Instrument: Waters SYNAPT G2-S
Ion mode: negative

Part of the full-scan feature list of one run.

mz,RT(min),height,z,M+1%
347.135,2.45,4.3e3,-,-
279.018,2.45,3.9e3,-,-
367.013,2.45,3.8e3,1,22
203.129,2.45,2.3e3,-,-
287.056,2.45,2.0e3,-,-
663.088,2.45,1.4e3,-,-
511.057,2.45,1.4e3,1,38
463.089,2.45,1.3e3,-,-
361.114,2.45,1.2e3,-,-
359.135,2.45,1.2e3,-,-
259.119,2.45,1.0e3,-,-
259.061,2.45,9.0e2,-,-
369.084,2.45,5.7e2,-,-
212.093,2.47,4.9e3,-,-
171.102,2.47,4.2e3,-,-
257.012,2.47,2.3e3,-,-
177.055,2.47,1.5e3,-,-
276.091,2.47,1.5e3,-,-
401.148,2.47,1.3e3,-,-
308.117,2.47,1.3e3,-,-
194.927,2.47,1.1e3,-,-
651.123,2.47,1.1e3,-,-
256.977,2.47,5.4e2,-,-
177.019,2.47,4.1e2,-,-
523.146,2.48,2.0e3,-,-
537.199,2.48,1.8e3,-,-
139.040,2.48,1.6e3,-,-
513.108,2.48,1.5e3,-,-
431.193,2.48,1.4e3,-,-
389.146,2.48,1.1e3,-,-
286.131,2.48,9.5e2,-,-
527.035,2.48,7.4e2,-,-
501.164,2.48,5.8e2,-,-
598.125,2.48,4.6e2,-,-
289.166,2.48,4.6e2,-,-
217.108,2.50,4.6e3,-,-
336.073,2.50,3.0e3,-,-
170.082,2.50,2.9e3,-,-
157.087,2.50,1.7e3,-,-
228.125,2.50,1.7e3,-,-
